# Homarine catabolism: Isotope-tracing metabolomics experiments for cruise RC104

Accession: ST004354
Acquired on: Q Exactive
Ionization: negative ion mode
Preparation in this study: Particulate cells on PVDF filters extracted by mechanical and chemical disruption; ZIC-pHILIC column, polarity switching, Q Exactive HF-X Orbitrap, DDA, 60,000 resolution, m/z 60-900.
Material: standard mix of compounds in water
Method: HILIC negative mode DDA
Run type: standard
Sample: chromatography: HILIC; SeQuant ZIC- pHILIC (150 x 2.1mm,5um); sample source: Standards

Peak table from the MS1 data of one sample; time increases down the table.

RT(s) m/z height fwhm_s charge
761 78.958 2.8e4 18 -
761 274.945 1.7e4 59 -
761 173.083 1.7e4 22 -
761 187.062 1.6e4 15 -
761 157.011 1.2e4 31 -
761 227.201 1.0e4 11 -
763 340.916 9.8e3 12 -
764 62.999 1.2e4 14 -
765 162.066 4.3e4 15 -
765 175.062 3.3e4 11 -
765 189.077 2.6e4 16 -
765 178.959 2.4e4 12 -
765 161.046 2.0e4 13 -
765 160.949 1.7e4 30 -
765 156.056 1.7e4 10 -
765 114.901 1.7e4 47 -
765 139.050 1.4e4 14 -
765 110.024 1.4e4 16 -
765 198.078 1.4e4 17 -
765 107.037 1.3e4 11 -
765 256.922 1.2e4 6 -
765 184.062 1.2e4 17 -
765 119.060 9.9e3 27 -
767 131.035 5.1e4 5 -
767 237.124 2.3e4 25 -
767 88.003 1.7e4 90 -
767 61.004 1.7e4 54 -
767 123.019 1.3e4 23 -
767 135.055 1.0e4 24 -
768 212.874 4.9e4 13 -
768 150.958 4.5e4 43 -
768 239.945 3.7e4 17 -
768 190.073 1.4e4 16 -
768 121.003 1.1e4 20 -
768 94.985 9.9e3 12 -
769 166.014 1.9e4 27 -
770 228.027 1.4e4 14 -
770 245.939 1.2e4 10 -
771 198.956 3.2e4 106 -
771 363.078 3.0e4 16 -
771 92.959 1.3e4 14 -
772 212.236 4.0e4 8 -
772 208.949 2.9e4 31 -
772 233.934 1.3e4 21 -
773 115.003 1.4e4 16 -
775 131.035 3.4e4 7 -
775 212.133 2.3e4 7 -
775 150.937 2.1e4 17 -
775 82.502 1.7e4 18 -
775 264.987 1.6e4 20 -
775 194.969 1.3e4 42 -
775 125.899 1.0e4 8 -
776 155.999 6.1e4 142 -
776 205.994 1.8e4 22 -
776 279.963 1.6e4 18 -
776 151.039 1.2e4 18 -
776 122.966 1.0e4 12 -
777 204.966 2.3e4 27 -
777 93.016 2.2e4 10 -
777 61.026 1.6e4 21 -
777 202.073 1.3e4 15 -
778 220.944 1.3e4 20 -
778 152.954 1.3e4 6 -
778 102.987 1.3e4 60 -
778 143.915 1.1e4 21 -
780 82.040 5.3e4 11 -
780 109.076 1.3e4 62 -
780 94.029 1.3e4 19 -
781 211.912 4.7e4 30 -
781 245.014 2.5e4 27 -
781 98.035 1.4e4 25 -
781 250.922 1.3e4 21 -
781 157.011 1.2e4 9 -
781 134.988 1.1e4 22 -
782 75.007 6.0e4 106 -
782 141.965 3.2e4 13 -
782 300.924 1.8e4 45 -
782 74.997 1.6e4 31 -
782 125.899 1.5e4 15 -
782 99.925 1.0e4 11 -
782 94.913 1.0e4 13 -
782 90.976 9.9e3 18 -
783 244.021 3.6e4 26 -
783 107.049 1.4e4 12 -
783 245.914 1.2e4 15 -
783 94.985 9.7e3 20 -
784 131.035 5.8e4 8 -
784 93.008 4.1e4 13 -
784 122.975 3.7e4 30 -
784 90.009 3.1e4 21 -
784 198.078 3.0e4 19 -
784 135.055 2.6e4 19 -
784 160.051 2.2e4 22 -
784 123.019 1.8e4 13 -
784 165.077 1.6e4 34 -
784 61.005 1.5e4 55 -
784 138.030 1.4e4 14 -
784 183.067 1.4e4 17 -
784 148.062 1.3e4 9 -
784 61.036 1.3e4 5 -
